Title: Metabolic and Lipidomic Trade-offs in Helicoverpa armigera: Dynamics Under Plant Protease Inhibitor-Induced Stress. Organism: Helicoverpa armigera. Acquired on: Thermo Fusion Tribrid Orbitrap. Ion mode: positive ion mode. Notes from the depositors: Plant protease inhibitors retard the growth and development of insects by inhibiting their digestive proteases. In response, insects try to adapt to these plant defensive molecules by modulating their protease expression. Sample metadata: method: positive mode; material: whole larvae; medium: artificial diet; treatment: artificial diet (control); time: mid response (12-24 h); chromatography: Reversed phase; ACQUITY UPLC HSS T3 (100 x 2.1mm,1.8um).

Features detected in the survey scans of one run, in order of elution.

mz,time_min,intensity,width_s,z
656.6188,12.65,2.0e5,13,-
797.6251,12.65,2.0e5,31,-
883.7009,12.65,2.0e5,46,1
667.5707,12.65,1.9e5,7,-
906.7717,12.65,1.5e5,11,-
789.5493,12.65,1.5e5,14,-
874.7490,12.65,1.2e5,18,-
307.2631,12.65,1.0e5,13,-
591.5347,12.65,7.8e4,13,-
748.6123,12.65,7.6e4,16,-
788.6591,12.68,1.0e6,16,-
588.5721,12.68,3.1e5,9,-
792.6552,12.68,1.2e5,9,-
667.6078,12.68,8.2e4,12,-
933.7164,12.71,1.1e6,22,1
789.5764,12.71,8.0e5,16,-
646.5744,12.71,3.4e5,11,1
197.1557,12.71,3.4e5,20,-
826.6339,12.71,2.5e5,38,-
978.7523,12.71,2.0e5,11,-
634.5753,12.71,1.9e5,16,-
907.7008,12.71,1.7e5,40,-
995.7799,12.71,1.7e5,14,1
1189.9092,12.71,1.4e5,11,-
197.4063,12.71,1.4e5,16,-
690.6026,12.71,1.3e5,13,-
829.6551,12.71,1.2e5,18,-
644.4946,12.71,7.1e4,18,-
626.5726,12.74,1.0e6,11,1
616.5645,12.74,7.9e5,14,1
788.6725,12.74,5.0e5,18,-
197.1528,12.74,4.7e5,18,-
788.5491,12.74,3.8e5,22,1
631.5279,12.74,3.1e5,13,-
607.5858,12.74,2.7e5,14,-
599.5015,12.74,2.5e5,20,1
802.5688,12.74,2.4e5,14,-
197.4034,12.74,2.2e5,18,-
622.5777,12.74,2.2e5,20,-
1185.0715,12.74,1.8e5,11,-
951.7060,12.74,1.7e5,20,1
958.7907,12.74,1.3e5,13,-
269.2110,12.74,8.4e4,14,-
811.1012,12.77,6.3e5,13,-
788.5616,12.77,5.1e5,16,1
823.6313,12.77,4.9e5,15,1
911.7538,12.77,2.3e5,9,-
868.5586,12.77,2.1e5,14,1
1021.7958,12.77,1.9e5,18,-
1004.7677,12.77,1.4e5,13,-
573.4861,12.77,1.3e5,18,-
811.6356,12.77,9.0e4,11,-
794.6043,12.80,8.0e5,15,1
832.6542,12.80,6.3e5,16,1
746.6063,12.80,4.7e5,18,1
568.5302,12.80,4.5e5,25,1
826.5734,12.80,4.4e5,18,1
710.6292,12.80,3.8e5,13,1
740.6400,12.80,2.8e5,11,-
811.6285,12.80,2.3e5,16,-
946.5745,12.80,2.3e5,20,1
810.0912,12.80,2.0e5,16,-
767.6595,12.80,1.9e5,20,-
891.7498,12.80,1.7e5,15,-
798.0932,12.80,1.4e5,11,-
1190.4154,12.80,1.4e5,11,-
757.5608,12.80,1.2e5,20,-
202.0777,12.80,1.2e5,18,-
852.5699,12.80,1.1e5,13,-
792.5896,12.80,1.1e5,32,-
511.8295,12.80,8.6e4,11,-
850.5547,12.80,8.4e4,11,-
799.6081,12.83,4.5e5,16,2
796.1099,12.83,3.5e5,9,-
766.6556,12.83,2.2e5,16,-
897.7160,12.83,1.8e5,18,-
634.5107,12.83,1.4e5,25,-
795.1008,12.83,1.2e5,16,-
659.5236,12.86,3.3e5,9,1
849.6083,12.86,3.2e5,13,1
701.5474,12.86,3.0e5,9,1
862.6295,12.86,2.8e5,11,1
657.5439,12.86,2.3e5,11,-
354.4094,12.86,2.2e5,41,-
632.5314,12.86,1.1e5,11,-
820.6219,12.86,9.4e4,13,-
837.6179,12.89,8.9e5,30,-
652.5880,12.89,8.2e5,16,1
772.6410,12.89,6.3e5,18,1
668.6556,12.89,6.2e5,15,1
295.2631,12.89,3.4e5,20,1
466.4985,12.89,2.3e5,13,-
648.6296,12.89,1.5e5,11,-
567.5350,12.89,1.4e5,7,-
648.5908,12.89,1.1e5,9,-
704.5794,12.89,8.0e4,15,-
682.6349,12.92,1.2e6,13,1
620.5982,12.92,9.1e5,11,1
626.6087,12.92,8.9e5,13,1
593.5983,12.92,8.6e5,13,1
